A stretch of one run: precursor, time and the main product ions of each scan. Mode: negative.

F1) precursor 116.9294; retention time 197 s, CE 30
M/Z  Abund
99.928  999

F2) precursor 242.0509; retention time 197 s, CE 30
M/Z  Abund
61.989  999

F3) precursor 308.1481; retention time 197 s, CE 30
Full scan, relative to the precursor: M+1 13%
M/Z  Abund
43.021  999

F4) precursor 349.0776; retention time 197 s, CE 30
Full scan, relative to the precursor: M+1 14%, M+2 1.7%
M/Z  Abund
174.016  999
248.978  482
248.990  251
289.064  90
286.056  90
102.029  81
61.987  21

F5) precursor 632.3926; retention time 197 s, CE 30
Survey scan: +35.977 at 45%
M/Z  Abund
61.988  999

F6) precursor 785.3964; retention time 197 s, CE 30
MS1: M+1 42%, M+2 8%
M/Z  Abund
397.133  999
327.232  502
415.139  312
725.378  237
725.341  158
283.236  77
415.111  27
327.259  24
235.071  20
379.117  13

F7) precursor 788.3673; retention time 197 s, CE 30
M/Z  Abund
770.325  999
728.384  971
61.989  850
706.309  765
788.361  606
207.930  104

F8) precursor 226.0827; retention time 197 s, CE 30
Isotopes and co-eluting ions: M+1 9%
M/Z  Abund
61.992  999

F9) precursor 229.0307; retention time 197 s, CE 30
M/Z  Abund
112.987  999
99.007  300
61.992  264
46.996  92

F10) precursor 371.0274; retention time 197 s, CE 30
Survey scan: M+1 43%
M/Z  Abund
61.993  999
59.014  130

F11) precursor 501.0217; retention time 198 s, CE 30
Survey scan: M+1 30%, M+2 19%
M/Z  Abund
216.998  999
201.026  561
217.018  291
438.289  118

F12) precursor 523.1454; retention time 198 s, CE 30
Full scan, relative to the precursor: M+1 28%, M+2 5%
M/Z  Abund
148.006  999
120.012  124
466.324  122
70.036  16

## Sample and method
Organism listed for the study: Galaxea fascicularis, Clavularia inflata
Mass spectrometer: ABI Sciex 6600 TripleTOF
Sample: method: HILIC, negative mode; treatment: heat stress (33 °C); time: 72 h; material: whole coral holobiont; chromatography: HILIC; ACQUITY UPLC BEH Amide (100 x 2.1mm,1.7um)
Dataset: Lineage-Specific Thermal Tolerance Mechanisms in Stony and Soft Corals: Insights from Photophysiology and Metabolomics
